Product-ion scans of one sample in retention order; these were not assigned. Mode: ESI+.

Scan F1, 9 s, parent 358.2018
91.056, 3 | 98.980, 4 | 205.076, 3 | 214.956, 5 | 228.091, 4 | 229.046, 5 | 251.046, 3 | 256.960, 30 | 256.969, 17 | 297.960, 8 | 297.986, 10 | 313.141, 6 | 317.013, 13 | 341.092, 100

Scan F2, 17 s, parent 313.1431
91.052, 71 | 149.018, 100 | 205.078, 37 | 271.928, 11

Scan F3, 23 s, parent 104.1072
58.066, 15 | 59.073, 1 | 60.081, 26 | 104.105, 100

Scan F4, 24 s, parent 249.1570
128.953, 5 | 136.074, 100 | 164.914, 2 | 166.914, 11 | 249.158, 18

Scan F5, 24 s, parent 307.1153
88.975, 4 | 164.918, 99 | 225.095, 13 | 225.115, 56 | 307.116, 100

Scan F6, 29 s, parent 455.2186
69.048, 37 | 387.183, 11 | 455.217, 100

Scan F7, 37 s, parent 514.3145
83.087, 3 | 100.114, 10 | 119.086, 4 | 135.081, 1 | 415.213, 12 | 514.321, 100

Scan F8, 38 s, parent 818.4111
119.083, 6 | 135.079, 5 | 267.121, 2 | 281.141, 5 | 295.109, 4 | 387.182, 30 | 404.221, 15 | 415.214, 100 | 432.240, 64 | 818.421, 28

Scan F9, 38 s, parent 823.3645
409.162, 18 | 437.195, 100 | 656.888, 2 | 823.372, 32

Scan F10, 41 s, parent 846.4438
119.086, 11 | 135.082, 3 | 281.142, 6 | 295.116, 2 | 415.213, 100 | 432.240, 43 | 846.443, 33

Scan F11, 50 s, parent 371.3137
59.064, 100 | 128.946, 32 | 267.002, 45 | 326.304, 13

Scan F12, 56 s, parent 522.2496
105.072, 28 | 119.049, 10 | 119.054, 4 | 265.104, 25 | 385.169, 41 | 505.219, 64 | 505.237, 33 | 505.251, 20 | 522.249, 100

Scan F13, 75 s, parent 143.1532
55.061, 1 | 59.062, 14 | 60.048, 10 | 84.083, 9 | 101.041, 1 | 101.073, 2 | 101.109, 24 | 102.091, 14 | 143.154, 100

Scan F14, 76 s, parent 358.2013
149.025, 3 | 152.066, 6 | 153.071, 3 | 228.091, 2 | 247.053, 6 | 256.962, 24 | 298.947, 4 | 313.153, 5 | 341.094, 100 | 358.202, 18

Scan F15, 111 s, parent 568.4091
104.107, 2 | 184.073, 16 | 492.345, 7 | 510.356, 100 | 568.409, 11

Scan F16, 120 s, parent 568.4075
104.108, 3 | 184.074, 12 | 492.346, 7 | 510.358, 100 | 568.412, 11

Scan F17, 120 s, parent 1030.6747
104.106, 8 | 473.262, 11 | 473.285, 3 | 532.343, 40 | 1019.710, 15 | 1030.685, 100

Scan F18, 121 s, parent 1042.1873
104.109, 12 | 327.281, 2 | 473.262, 39 | 473.288, 9 | 532.338, 100 | 533.344, 8 | 1042.196, 24

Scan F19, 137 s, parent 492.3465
86.097, 3 | 251.046, 6 | 281.058, 3 | 363.171, 14 | 411.103, 18 | 457.207, 3 | 475.291, 17 | 492.345, 100

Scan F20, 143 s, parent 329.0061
79.057, 6 | 80.974, 7 | 98.986, 100 | 162.929, 9 | 174.995, 38 | 176.983, 7 | 176.998, 7 | 251.000, 21 | 252.995, 29 | 310.838, 13 | 310.971, 3 | 329.009, 70

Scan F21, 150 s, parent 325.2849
88.113, 21 | 100.118, 2 | 128.961, 4 | 176.902, 10 | 180.171, 23 | 199.147, 8 | 201.043, 5 | 202.045, 5 | 204.944, 16 | 208.170, 69 | 220.975, 8 | 221.006, 8 | 226.187, 11 | 238.159, 12 | 265.024, 28 | 280.096, 31 | 283.188, 13 | 325.289, 100

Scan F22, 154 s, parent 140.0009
54.993, 25 | 56.972, 18 | 71.951, 6 | 98.976, 100

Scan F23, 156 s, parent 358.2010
98.977, 2 | 152.062, 3 | 165.063, 5 | 215.018, 3 | 256.961, 29 | 313.141, 13 | 341.093, 100 | 358.204, 18

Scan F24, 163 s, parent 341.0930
152.063, 11 | 165.074, 3 | 228.109, 13 | 280.916, 7 | 341.097, 100

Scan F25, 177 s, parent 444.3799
59.065, 11 | 175.917, 19 | 199.074, 12 | 315.187, 5 | 399.244, 60 | 444.381, 100

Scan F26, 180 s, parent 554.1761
73.048, 2 | 207.033, 12 | 223.064, 27 | 267.000, 24 | 281.053, 26 | 297.082, 5 | 341.019, 2 | 355.070, 78 | 371.101, 100 | 519.136, 7 | 537.152, 2 | 554.175, 26

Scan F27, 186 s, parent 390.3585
88.113, 8 | 187.098, 2 | 207.034, 12 | 307.180, 9 | 316.243, 3 | 348.985, 26 | 349.032, 6 | 349.050, 30 | 349.070, 10 | 355.270, 10 | 373.298, 3 | 390.361, 100

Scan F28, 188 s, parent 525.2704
213.006, 7 | 391.209, 10 | 391.229, 10 | 465.255, 100

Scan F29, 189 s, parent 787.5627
309.210, 31 | 383.249, 10 | 401.260, 7 | 443.185, 2 | 443.270, 100 | 635.497, 9 | 653.504, 10 | 653.525, 3 | 727.544, 30 | 787.563, 91

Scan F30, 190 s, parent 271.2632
210.990, 32 | 229.156, 100

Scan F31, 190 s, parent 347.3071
59.062, 9 | 83.087, 4 | 95.088, 4 | 98.985, 13 | 123.111, 4 | 139.005, 19 | 176.001, 5 | 254.001, 13 | 255.255, 19 | 273.265, 20 | 279.099, 44 | 329.293, 100 | 330.003, 21 | 330.011, 36

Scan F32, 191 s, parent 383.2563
240.980, 9 | 262.956, 7 | 301.139, 7 | 309.198, 10 | 309.215, 37 | 322.973, 10 | 325.287, 8 | 383.257, 100

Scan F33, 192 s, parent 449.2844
59.063, 3 | 104.993, 13 | 315.228, 19 | 367.276, 68 | 367.288, 100 | 389.258, 20 | 389.270, 32 | 389.289, 9 | 449.284, 100

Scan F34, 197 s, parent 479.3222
59.065, 32 | 88.115, 49 | 89.116, 34 | 281.044, 17 | 310.947, 4 | 312.984, 13 | 479.329, 100

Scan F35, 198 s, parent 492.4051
101.113, 4 | 102.128, 43 | 251.050, 30 | 307.111, 37 | 340.981, 5 | 363.175, 81 | 369.018, 12 | 383.021, 8 | 397.080, 9 | 411.094, 22 | 419.233, 55 | 425.117, 7 | 457.166, 9 | 474.208, 9 | 475.176, 6 | 475.192, 15 | 475.301, 100 | 492.404, 39

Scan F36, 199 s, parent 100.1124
53.043, 5 | 55.059, 100 | 55.086, 2 | 58.070, 8 | 59.063, 6 | 83.088, 64 | 100.114, 91

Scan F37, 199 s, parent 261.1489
98.977, 100 | 99.010, 5 | 99.981, 41 | 139.002, 36 | 140.002, 50 | 141.005, 18 | 141.037, 24 | 159.967, 32 | 159.999, 45 | 200.059, 7 | 201.060, 7

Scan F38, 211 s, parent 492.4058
101.109, 2 | 102.129, 55 | 251.046, 19 | 307.110, 38 | 363.172, 82 | 369.010, 10 | 397.085, 12 | 399.058, 6 | 411.094, 17 | 419.236, 46 | 475.182, 4 | 475.300, 100 | 492.405, 31

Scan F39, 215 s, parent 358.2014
65.042, 2 | 229.040, 8 | 256.962, 15 | 341.093, 100

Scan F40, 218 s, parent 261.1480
98.976, 100 | 99.980, 38 | 139.006, 25 | 140.004, 25 | 158.996, 55 | 159.030, 22 | 159.999, 26

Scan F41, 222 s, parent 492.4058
60.085, 5 | 102.127, 62 | 251.048, 29 | 307.088, 5 | 307.114, 22 | 355.045, 7 | 363.170, 61 | 369.026, 5 | 383.027, 5 | 383.066, 5 | 397.089, 17 | 411.102, 22 | 419.229, 72 | 457.173, 4 | 475.188, 8 | 475.264, 4 | 475.296, 100 | 492.407, 56

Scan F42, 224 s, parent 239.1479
59.049, 4 | 77.038, 16 | 98.975, 7 | 105.035, 58 | 128.032, 3 | 152.916, 6 | 154.088, 6 | 163.077, 100 | 180.976, 13 | 197.087, 8

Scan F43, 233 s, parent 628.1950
207.033, 8 | 223.061, 18 | 241.075, 5 | 250.967, 3 | 266.996, 23 | 281.052, 18 | 297.084, 9 | 341.016, 20 | 355.069, 77 | 371.101, 100 | 414.271, 3 | 429.091, 13 | 445.118, 32 | 519.138, 4 | 593.149, 4 | 593.183, 5 | 611.179, 5 | 628.197, 59

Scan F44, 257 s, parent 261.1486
98.976, 100 | 99.979, 24 | 140.003, 26 | 141.006, 6 | 158.999, 8 | 159.035, 22 | 159.972, 2 | 159.999, 4 | 160.038, 26 | 201.059, 4

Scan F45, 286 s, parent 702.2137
147.065, 2 | 207.032, 4 | 223.063, 13 | 265.017, 2 | 266.997, 11 | 281.052, 18 | 297.083, 9 | 315.094, 2 | 341.016, 26 | 355.069, 58 | 371.100, 50 | 429.090, 38 | 445.118, 37 | 519.138, 3 | 667.170, 9 | 667.202, 2 | 685.190, 3 | 702.213, 100

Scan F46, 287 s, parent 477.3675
59.064, 100 | 250.171, 32 | 357.009, 52 | 459.200, 44

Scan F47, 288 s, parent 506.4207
88.114, 57 | 489.284, 3 | 506.423, 100

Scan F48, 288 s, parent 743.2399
59.065, 15 | 681.078, 100

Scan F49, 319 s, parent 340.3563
88.078, 1 | 88.114, 1 | 102.128, 4 | 114.961, 1 | 127.086, 1 | 158.994, 1 | 239.137, 1 | 253.170, 1 | 323.211, 3 | 340.357, 100

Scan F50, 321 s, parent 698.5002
105.068, 1 | 119.086, 11 | 129.053, 1 | 135.077, 1 | 239.238, 1 | 385.300, 1 | 413.336, 2 | 533.399, 4 | 653.426, 8 | 653.453, 17 | 698.504, 100

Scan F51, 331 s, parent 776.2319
207.030, 2 | 223.065, 5 | 266.999, 6 | 281.053, 17 | 297.083, 7 | 341.017, 11 | 355.070, 33 | 371.104, 39 | 389.111, 2 | 415.035, 1 | 415.049, 1 | 429.090, 23 | 445.122, 22 | 503.113, 11 | 519.140, 6 | 725.164, 1 | 741.192, 12 | 776.233, 100

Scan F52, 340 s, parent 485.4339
59.064, 100 | 59.074, 13 | 172.981, 80 | 262.964, 56 | 277.029, 29 | 402.166, 52

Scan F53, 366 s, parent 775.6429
184.073, 23 | 717.592, 100 | 775.643, 15

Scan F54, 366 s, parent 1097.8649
556.507, 6 | 680.498, 19 | 739.572, 100 | 740.573, 4 | 1097.865, 60

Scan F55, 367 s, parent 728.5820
184.071, 24 | 534.537, 7 | 556.491, 12 | 556.523, 8 | 680.490, 9 | 680.505, 37 | 717.594, 100 | 718.584, 12 | 728.576, 22

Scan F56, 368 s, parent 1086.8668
184.073, 16 | 556.494, 7 | 680.506, 22 | 681.509, 3 | 717.592, 100 | 718.589, 2 | 739.574, 79 | 740.577, 14 | 1086.856, 34

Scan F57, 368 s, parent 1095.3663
517.518, 1 | 736.563, 3 | 737.065, 6 | 879.509, 2 | 879.542, 1 | 1095.358, 100

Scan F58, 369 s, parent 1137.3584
556.498, 3 | 680.510, 7 | 696.476, 1 | 739.571, 51 | 740.573, 23 | 741.569, 2 | 818.550, 14 | 1076.291, 2 | 1076.819, 8 | 1106.335, 2 | 1106.367, 14 | 1106.838, 5 | 1106.890, 2 | 1137.346, 100

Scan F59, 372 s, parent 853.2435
341.027, 3 | 342.014, 4 | 343.013, 5 | 355.073, 11 | 356.071, 13 | 357.071, 8 | 358.069, 8 | 371.101, 7 | 372.101, 8 | 373.100, 9 | 430.102, 4 | 431.090, 6 | 432.090, 4 | 446.126, 6 | 739.577, 7 | 818.222, 13 | 822.050, 5 | 853.252, 100

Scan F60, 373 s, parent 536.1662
147.068, 11 | 207.020, 10 | 281.051, 27 | 326.976, 8 | 423.879, 5 | 475.936, 15 | 503.114, 41 | 536.169, 100

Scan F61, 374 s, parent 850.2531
207.026, 6 | 223.064, 8 | 281.050, 18 | 297.082, 5 | 341.017, 6 | 341.032, 15 | 355.072, 72 | 371.100, 71 | 429.093, 31 | 445.111, 6 | 445.130, 17 | 577.133, 3 | 815.195, 8 | 850.246, 100

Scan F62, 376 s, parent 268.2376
59.048, 31 | 98.983, 19 | 117.095, 13 | 123.065, 19 | 141.101, 28 | 142.084, 7 | 149.019, 75 | 152.104, 50 | 177.053, 16 | 209.155, 25 | 251.186, 100 | 268.241, 64

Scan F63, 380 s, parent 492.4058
100.112, 4 | 102.098, 8 | 102.128, 85 | 149.027, 9 | 251.041, 16 | 307.112, 30 | 363.169, 100 | 368.995, 10 | 383.038, 22 | 397.082, 26 | 411.099, 47 | 419.234, 17 | 419.249, 31 | 475.191, 48 | 475.303, 97

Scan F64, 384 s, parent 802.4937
136.932, 1 | 223.971, 4 | 445.205, 15 | 532.236, 20 | 579.540, 1 | 715.463, 42 | 802.497, 100

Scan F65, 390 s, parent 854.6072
103.088, 3 | 104.071, 6 | 327.297, 5 | 579.539, 100 | 580.534, 6 | 581.537, 2 | 641.458, 3 | 759.255, 4 | 791.510, 5 | 794.500, 11 | 796.518, 14 | 813.455, 3 | 813.479, 3

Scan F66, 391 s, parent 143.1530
59.063, 20 | 60.049, 8 | 61.065, 1 | 84.083, 10 | 101.110, 16 | 102.091, 22 | 125.108, 2 | 143.155, 100

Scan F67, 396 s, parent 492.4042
101.111, 5 | 102.129, 96 | 251.048, 20 | 307.109, 65 | 340.973, 10 | 340.990, 5 | 363.172, 100 | 369.024, 15 | 381.055, 6 | 383.025, 28 | 391.277, 6 | 397.071, 7 | 411.104, 26 | 419.234, 44 | 475.190, 28 | 475.239, 11 | 475.283, 8 | 475.304, 55

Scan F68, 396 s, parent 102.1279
58.067, 6 | 60.048, 81 | 60.085, 15 | 74.100, 5 | 102.129, 100

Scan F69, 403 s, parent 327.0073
88.112, 7 | 98.985, 100 | 128.954, 3 | 152.064, 21 | 153.071, 3 | 162.930, 15 | 174.990, 51 | 215.030, 13 | 223.004, 4 | 233.032, 7 | 250.988, 7 | 251.003, 34 | 327.008, 57

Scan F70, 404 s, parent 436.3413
149.023, 62 | 167.037, 18 | 256.972, 1 | 261.137, 3 | 263.063, 6 | 271.982, 5 | 279.157, 24 | 371.103, 4 | 376.016, 4 | 391.287, 69 | 436.337, 100

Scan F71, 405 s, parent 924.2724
221.084, 2 | 223.063, 2 | 266.993, 4 | 281.049, 6 | 297.082, 2 | 341.009, 2 | 341.022, 7 | 355.071, 23 | 371.104, 21 | 429.088, 14 | 445.119, 15 | 503.114, 2 | 519.131, 1 | 519.158, 2 | 651.135, 2 | 889.234, 6 | 889.274, 5 | 924.275, 100

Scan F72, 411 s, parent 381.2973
172.939, 9 | 200.969, 2 | 214.990, 5 | 216.940, 6 | 260.922, 2 | 260.960, 17 | 381.299, 100

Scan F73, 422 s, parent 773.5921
184.074, 17 | 492.345, 2 | 579.533, 7 | 601.516, 10 | 725.506, 15 | 762.603, 100 | 763.600, 6 | 773.594, 20

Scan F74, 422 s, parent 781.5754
433.275, 1 | 492.343, 16 | 492.367, 3 | 579.536, 12 | 646.447, 7 | 654.283, 1 | 741.480, 5 | 762.604, 3 | 779.071, 1 | 781.577, 100

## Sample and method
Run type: standard
Method: positive ion mode
Material: lipid standards
Dataset: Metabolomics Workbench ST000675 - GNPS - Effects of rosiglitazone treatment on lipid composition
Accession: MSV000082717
